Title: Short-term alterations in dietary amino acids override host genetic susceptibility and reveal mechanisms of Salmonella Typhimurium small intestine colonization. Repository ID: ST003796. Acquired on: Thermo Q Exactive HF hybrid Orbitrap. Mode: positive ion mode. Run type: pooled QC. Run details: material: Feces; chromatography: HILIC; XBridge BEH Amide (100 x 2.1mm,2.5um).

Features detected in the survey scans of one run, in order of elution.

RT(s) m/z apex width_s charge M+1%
649 171.061 8.0e5 5 - -
649 116.071 4.9e5 32 - -
649 487.166 3.6e6 5 1 20
649 145.050 6.6e5 6 - -
649 282.118 6.0e5 7 - -
649 1008.361 5.1e5 5 - -
649 649.218 4.5e5 6 1 36
649 268.103 4.3e5 6 - -
649 171.064 4.1e5 5 2 16
649 741.805 4.1e5 4 - -
649 689.211 2.5e6 11 1 27
649 325.113 2.5e6 6 1 15
649 85.029 1.6e6 6 1 6
649 400.267 8.2e5 7 1 19
649 280.139 5.9e5 7 - -
649 343.123 5.1e5 6 1 20
650 522.203 2.8e6 6 1 19
650 175.119 8.6e5 7 1 10
650 328.139 5.6e5 7 1 22
650 741.303 4.3e5 6 - -
651 76.027 3.4e6 1 - -
651 76.028 9.2e5 1 - -
651 479.272 7.2e5 4 2 56
651 494.264 4.7e5 4 2 33
651 142.590 8.0e5 3 - -
652 596.277 2.4e6 10 1 27
652 480.182 1.2e6 8 1 20
652 846.308 6.9e5 7 1 31
653 74.096 2.7e6 3 - -
653 275.208 6.1e5 7 - -
653 493.293 5.1e5 5 2 58
653 499.225 3.7e6 13 - -
653 480.280 4.1e5 4 2 50
654 129.139 1.2e6 3 1 10
654 366.187 9.3e5 12 1 19
654 74.096 2.8e6 1 - -
654 391.729 1.4e6 7 2 37
654 486.285 1.0e6 5 2 48
654 372.260 2.1e6 7 1 18
654 112.112 5.7e5 15 1 8
655 414.714 3.2e6 4 2 38
655 437.224 1.7e6 9 - -
655 355.209 1.5e6 6 1 17
655 500.228 7.5e5 9 1 20
656 204.171 6.0e5 9 1 13
656 429.282 6.0e5 6 1 23
657 776.822 1.1e6 5 2 76
657 129.139 1.2e6 1 - -
657 443.298 5.0e5 8 - -
657 245.161 6.0e5 5 2 24
658 147.169 9.1e5 4 - -
659 423.208 1.2e6 20 - -
659 473.308 7.0e5 7 1 22
659 237.158 5.4e5 5 2 21
659 489.314 4.6e5 5 - -
659 74.096 2.8e6 8 - -
659 331.220 6.1e5 6 - -
660 166.114 1.3e6 6 2 14
661 481.214 4.2e5 11 - -
662 567.780 8.0e5 6 2 54
662 450.208 1.2e6 5 1 18
663 74.096 2.8e6 10 - -
663 125.986 8.2e5 11 - -
664 413.214 8.1e5 10 - -
664 524.256 5.6e5 18 - -
664 346.245 1.0e6 7 1 17
664 385.219 9.9e5 5 1 15
666 412.230 5.7e5 6 1 19
666 452.224 6.2e5 9 - -
666 568.271 4.2e5 7 1 23
667 118.086 8.2e5 1 - -
667 152.111 5.6e5 6 2 13
667 310.192 1.7e6 5 2 29
667 494.812 6.3e5 1 - -
668 727.789 7.9e5 5 2 46
668 727.288 1.3e6 5 1 28
668 341.193 6.6e5 3 1 15
669 118.086 8.1e5 3 - -
669 493.200 5.7e5 9 1 24
669 125.986 3.2e6 1 - -
669 167.013 1.5e6 1 - -
669 84.960 2.8e6 1 - -
669 527.158 4.4e5 2 1 21
669 522.203 4.2e5 4 1 19
671 118.086 7.4e5 2 - -
671 90.526 8.1e5 2 - -
672 129.979 6.7e5 7 1 4
673 582.828 5.1e5 6 2 58
673 344.875 1.1e6 5 - -
673 474.833 6.5e5 6 1 9
673 129.981 1.4e6 7 1 2
673 171.008 6.4e5 7 - -
673 596.171 5.2e5 4 2 47
673 97.992 4.9e5 8 - -
673 74.096 2.5e6 2 - -
673 385.902 9.9e5 6 1 7
673 273.955 7.6e5 6 1 7
673 232.928 7.4e5 6 - -
673 81.521 5.8e5 4 - -
674 185.024 1.4e6 7 1 6
674 90.526 9.0e5 5 - -
674 296.971 6.4e5 6 1 10
674 162.076 5.0e5 7 - -
675 827.346 4.6e5 5 2 77
675 81.521 4.9e5 2 - -
675 118.086 7.8e5 8 - -
677 74.096 2.6e6 3 - -
678 243.656 7.4e5 7 2 24
679 74.096 2.3e6 1 - -
680 146.165 2.8e6 2 - -
680 509.166 6.3e5 15 - -
681 74.096 2.6e6 2 - -
681 332.229 5.4e5 7 - -
682 493.201 2.4e6 6 1 20
683 74.096 2.4e6 2 - -
683 162.076 4.8e5 8 - -
683 146.165 2.3e6 5 - -
683 167.013 2.1e6 2 - -
683 118.086 7.8e5 2 - -
685 167.013 1.7e6 3 - -
685 125.986 3.4e6 1 - -
685 777.812 4.6e5 5 2 78
686 426.259 6.8e5 5 2 43
686 846.308 7.3e5 9 1 34
687 125.986 3.1e6 5 - -
688 74.096 2.5e6 2 - -
688 167.013 1.2e6 6 - -
690 74.096 2.4e6 2 - -
690 447.256 5.9e5 8 - -
692 74.096 2.6e6 2 - -
692 146.165 1.4e6 1 - -
693 162.076 4.9e5 6 - -
693 419.261 1.1e6 6 1 18
693 741.801 6.7e5 5 2 72
693 577.951 6.4e5 7 - -
694 146.165 1.3e6 6 - -
694 443.728 5.3e5 6 1 12
694 167.013 7.7e5 1 - -
694 125.986 1.7e6 2 - -
694 577.617 7.0e5 7 1 18
694 162.076 5.0e5 3 - -
695 74.096 2.5e6 3 - -
695 912.362 5.1e5 6 2 85
696 125.986 1.5e6 2 - -
697 118.086 8.1e5 19 - -
699 74.096 2.5e6 2 - -
701 666.245 8.1e5 6 1 26
701 74.096 2.4e6 2 - -
702 146.165 1.2e6 5 - -
703 337.172 2.0e6 53 1 14
703 318.130 1.5e6 51 - -
703 309.166 1.4e6 39 1 13
703 446.225 1.3e6 7 - -
703 851.264 1.1e6 7 1 35
703 74.096 2.6e6 3 - -
703 118.086 8.6e5 1 - -
704 308.218 1.4e6 15 - -
705 125.986 1.0e6 1 - -
705 118.086 7.9e5 2 - -
705 74.096 2.4e6 1 - -
707 146.165 9.3e5 5 - -
707 74.096 2.3e6 1 - -
709 162.076 4.8e5 6 - -
710 125.986 8.9e5 1 - -
710 515.755 4.7e5 6 2 49
711 74.096 2.4e6 2 - -
711 162.076 5.0e5 4 - -
711 146.165 8.3e5 4 - -
713 118.086 7.9e5 7 - -
714 74.096 2.4e6 2 - -
716 74.096 2.4e6 1 - -
716 125.986 7.6e5 4 - -
716 162.076 4.6e5 2 - -
718 74.096 2.5e6 6 - -
718 118.086 8.1e5 2 - -
719 162.076 4.8e5 2 - -
720 125.986 6.8e5 2 - -
724 74.096 2.2e6 3 - -
724 162.076 4.8e5 5 - -
728 74.096 2.4e6 5 - -
728 633.271 2.2e6 6 1 27
728 118.086 8.3e5 3 - -
728 125.986 6.1e5 1 - -
729 146.165 5.9e5 8 - -
729 125.986 6.0e5 3 - -
730 74.096 2.4e6 1 - -
730 74.096 2.3e6 1 - -
731 74.096 2.4e6 2 - -
731 118.086 8.2e5 2 - -
732 125.986 6.0e5 1 - -
732 162.076 5.1e5 6 - -
732 74.096 2.4e6 2 - -
733 74.096 2.3e6 1 - -
733 125.986 5.7e5 1 - -
734 125.986 5.6e5 1 - -
734 162.076 4.9e5 2 - -
736 74.096 2.3e6 3 - -
736 162.076 4.7e5 1 - -
737 118.086 7.7e5 2 - -
739 74.096 2.3e6 3 - -
739 118.086 8.0e5 2 - -
740 125.986 5.5e5 4 - -
740 162.076 5.2e5 7 - -
740 74.096 2.3e6 2 - -
741 125.986 5.4e5 6 - -
743 918.329 9.1e5 4 2 82
743 118.086 8.7e5 5 - -
744 74.096 2.1e6 1 - -
744 74.096 2.3e6 3 - -
744 146.165 4.6e5 4 - -
745 118.086 8.9e5 2 - -
745 162.076 5.3e5 2 - -
746 74.096 2.3e6 1 - -
747 118.086 8.5e5 3 - -
747 162.076 5.3e5 2 - -
748 74.096 2.4e6 3 - -
750 125.986 4.9e5 6 - -
751 74.096 2.3e6 2 - -
753 74.096 2.3e6 2 - -
754 74.096 2.3e6 1 - -
755 74.096 2.5e6 2 - -
755 118.086 8.7e5 4 - -
755 162.076 5.6e5 7 - -
756 999.356 3.3e6 5 2 84
756 74.096 2.2e6 2 - -
757 118.086 9.0e5 3 - -
757 125.986 4.9e5 4 - -
759 74.096 2.4e6 3 - -
760 125.986 4.8e5 4 - -
761 74.096 2.3e6 2 - -
763 74.096 2.2e6 2 - -
764 74.096 2.2e6 3 - -
766 74.096 2.1e6 1 - -
766 125.986 4.3e5 2 - -
767 118.086 8.5e5 4 - -
768 118.086 8.8e5 2 - -
769 74.096 2.3e6 3 - -
770 162.076 5.3e5 2 - -
771 125.986 4.3e5 4 - -
772 74.096 2.3e6 3 - -
773 118.086 8.8e5 1 - -
773 74.096 2.2e6 1 - -
774 74.096 2.3e6 3 - -
774 118.086 8.7e5 1 - -
775 118.086 8.6e5 2 - -
776 125.986 4.1e5 3 - -
776 74.096 2.1e6 1 - -
777 118.086 9.1e5 1 - -
778 118.086 8.9e5 3 - -
779 74.096 2.2e6 2 - -
781 74.096 2.2e6 2 - -
781 74.096 2.2e6 1 - -
782 118.086 8.9e5 3 - -
783 125.986 4.1e5 7 - -
783 74.096 2.3e6 4 - -
783 162.076 5.4e5 14 - -
788 118.086 9.2e5 6 - -
791 74.096 2.3e6 8 - -
796 74.096 2.2e6 1 - -
796 74.096 2.3e6 4 - -
798 74.096 2.2e6 1 - -
800 118.086 9.3e5 2 - -
801 74.096 2.2e6 5 - -
802 74.096 2.3e6 2 - -
805 118.086 8.7e5 2 - -
806 118.086 8.8e5 2 - -
807 74.096 2.1e6 1 - -
807 162.076 5.8e5 23 - -
807 74.096 2.2e6 3 - -
808 118.086 9.1e5 2 - -
810 74.096 2.3e6 3 - -
811 162.076 5.8e5 23 - -
812 74.096 2.1e6 1 - -
812 74.096 2.1e6 1 - -
813 74.096 2.2e6 1 - -
813 118.086 9.1e5 4 - -
815 74.096 2.2e6 3 - -
817 118.086 9.0e5 2 - -
819 74.096 2.2e6 2 - -
819 118.086 9.0e5 3 - -
821 74.096 2.1e6 2 - -
823 74.096 2.2e6 3 - -
825 74.096 2.1e6 1 - -
826 74.096 2.1e6 2 - -
827 74.096 2.2e6 4 - -
828 118.086 8.7e5 1 - -
831 74.096 2.1e6 2 - -
831 118.086 8.6e5 1 - -
832 74.096 2.2e6 2 - -
832 162.076 5.7e5 2 - -
833 74.096 2.1e6 1 - -
833 118.086 8.5e5 2 - -
837 74.096 2.1e6 1 - -
838 74.096 2.0e6 1 - -
838 74.096 2.1e6 6 - -
838 162.076 5.7e5 6 - -
839 118.086 9.0e5 2 - -
840 162.076 5.6e5 1 - -
842 162.076 5.9e5 3 - -
843 74.096 2.1e6 2 - -
844 118.086 9.1e5 3 - -
844 74.096 2.1e6 1 - -
845 162.076 5.7e5 2 - -
846 74.096 2.2e6 3 - -
846 118.086 9.4e5 2 - -
846 162.076 5.6e5 2 - -
848 118.086 8.7e5 2 - -
849 118.086 9.0e5 3 - -
849 74.096 2.1e6 1 - -
853 74.096 2.1e6 3 - -
854 74.096 2.1e6 1 - -
854 118.086 9.1e5 3 - -
855 74.096 2.2e6 3 - -
855 162.076 5.6e5 4 - -
857 74.096 2.2e6 2 - -
857 118.086 8.8e5 3 - -
858 74.096 2.2e6 3 - -
859 74.096 2.3e6 2 - -
860 162.076 5.6e5 5 - -
860 118.086 8.7e5 4 - -
861 74.096 2.6e6 2 - -
862 118.086 8.8e5 2 - -
863 74.096 2.6e6 2 - -
863 74.096 2.4e6 1 - -
864 162.076 5.8e5 2 - -
864 74.096 2.4e6 3 - -
865 118.086 9.0e5 4 - -
865 162.076 5.4e5 2 - -
866 74.096 2.4e6 2 - -
868 118.086 8.9e5 4 - -
870 74.096 2.2e6 3 - -
873 118.086 9.0e5 3 - -
873 74.096 2.2e6 4 - -
876 74.096 2.2e6 2 - -
877 74.096 2.0e6 1 - -
877 118.086 8.6e5 3 - -
878 74.096 2.1e6 3 - -
881 74.096 2.2e6 3 - -
881 118.086 8.8e5 5 - -
885 118.086 8.9e5 3 - -
885 74.096 2.1e6 2 - -
886 74.096 2.0e6 2 - -
887 74.096 2.2e6 2 - -
888 74.096 2.2e6 3 - -
889 162.076 5.5e5 1 - -
889 118.086 8.8e5 2 - -
892 74.096 2.1e6 1 - -
895 74.096 2.2e6 4 - -
896 118.086 8.8e5 3 - -
897 74.096 2.1e6 1 - -
897 74.096 2.0e6 1 - -
899 74.096 2.1e6 2 - -
900 118.086 8.7e5 2 - -
900 74.096 2.2e6 5 - -
901 118.086 8.8e5 3 - -
903 74.096 2.1e6 1 - -
904 74.096 2.0e6 2 - -
905 118.086 8.7e5 1 - -
905 74.096 2.1e6 1 - -
908 74.096 2.1e6 1 - -
908 74.096 2.1e6 1 - -
909 118.086 8.7e5 3 - -
909 74.096 2.1e6 2 - -
911 74.096 2.2e6 2 - -
912 74.096 2.0e6 1 - -
912 118.086 8.9e5 1 - -
916 74.096 2.2e6 2 - -
916 118.086 8.8e5 4 - -
917 74.096 2.1e6 2 - -
919 74.096 2.1e6 1 - -
919 74.096 2.1e6 1 - -
920 118.086 8.7e5 3 - -
920 74.096 2.1e6 1 - -
922 74.096 2.1e6 2 - -
924 118.086 8.9e5 5 - -
924 162.076 5.6e5 59 - -
927 74.096 2.1e6 2 - -
929 74.096 2.3e6 3 - -
929 118.086 9.0e5 3 - -
930 74.096 2.1e6 3 - -
931 118.086 8.7e5 3 - -
933 74.096 2.1e6 3 - -
936 74.096 2.1e6 1 - -
936 118.086 8.5e5 1 - -
937 74.096 2.1e6 2 - -
938 74.096 2.1e6 2 - -
940 118.086 8.5e5 3 - -
940 74.096 2.1e6 2 - -
942 74.096 2.1e6 3 - -
948 74.096 2.1e6 3 - -
948 74.096 2.1e6 2 - -
951 162.076 5.4e5 6 - -
951 118.086 8.4e5 2 - -
951 74.096 2.1e6 2 - -
953 118.086 8.7e5 3 - -
953 74.096 2.1e6 1 - -
953 74.096 2.2e6 2 - -
954 118.086 8.3e5 1 - -
955 118.086 8.6e5 1 - -
955 74.096 2.1e6 1 - -
